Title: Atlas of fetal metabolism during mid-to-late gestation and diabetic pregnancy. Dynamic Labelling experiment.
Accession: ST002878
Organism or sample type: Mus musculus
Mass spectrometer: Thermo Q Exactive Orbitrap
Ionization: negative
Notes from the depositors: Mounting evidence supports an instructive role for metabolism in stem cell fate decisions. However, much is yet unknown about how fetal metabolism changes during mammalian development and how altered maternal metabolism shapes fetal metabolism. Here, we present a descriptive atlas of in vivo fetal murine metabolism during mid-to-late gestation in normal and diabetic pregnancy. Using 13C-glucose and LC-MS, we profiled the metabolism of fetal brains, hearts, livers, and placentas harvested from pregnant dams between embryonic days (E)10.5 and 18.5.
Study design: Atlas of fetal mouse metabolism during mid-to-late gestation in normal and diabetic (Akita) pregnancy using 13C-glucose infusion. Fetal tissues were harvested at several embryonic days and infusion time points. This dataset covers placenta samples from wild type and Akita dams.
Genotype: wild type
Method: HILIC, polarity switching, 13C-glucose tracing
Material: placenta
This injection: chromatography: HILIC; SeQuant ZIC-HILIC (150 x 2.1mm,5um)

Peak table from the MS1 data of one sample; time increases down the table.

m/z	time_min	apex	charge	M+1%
248.0337	3.15	1.6e4	-	-
362.9978	3.15	1.5e4	-	-
267.1455	3.15	1.4e4	-	-
417.1071	3.15	1.4e4	-	-
194.0481	3.15	1.3e4	-	-
310.1287	3.15	1.1e4	-	-
154.0496	3.15	9.7e3	-	-
217.1182	3.21	1.8e5	1	8
149.0455	3.21	4.3e4	-	-
211.0147	3.21	2.4e4	-	-
243.1340	3.21	2.4e4	-	-
166.0452	3.21	2.4e4	-	-
103.9975	3.21	2.0e4	-	-
229.1434	3.21	1.5e4	-	-
328.9239	3.21	1.1e4	-	-
146.9860	3.21	9.8e3	-	-
132.0110	3.26	1.1e5	-	-
208.0273	3.26	1.0e5	-	-
179.0337	3.26	7.3e4	-	-
107.0488	3.26	5.3e4	-	-
136.0059	3.26	5.2e4	-	-
171.0761	3.26	4.4e4	-	-
163.0169	3.26	4.2e4	-	-
143.0448	3.26	3.5e4	-	-
258.1450	3.26	3.5e4	-	-
223.0748	3.26	2.9e4	-	-
224.0665	3.26	2.5e4	-	-
163.0605	3.26	1.6e4	-	-
310.1149	3.26	1.4e4	-	-
246.9914	3.26	1.4e4	-	-
248.1132	3.26	1.2e4	-	-
241.9638	3.26	9.9e3	-	-
194.1174	3.26	9.0e3	-	-
325.1064	3.31	4.1e4	-	-
111.0549	3.31	2.8e4	-	-
215.1024	3.31	2.3e4	-	-
195.0320	3.31	2.2e4	-	-
151.0111	3.31	1.9e4	-	-
154.9971	3.31	1.8e4	-	-
242.9601	3.31	1.7e4	-	-
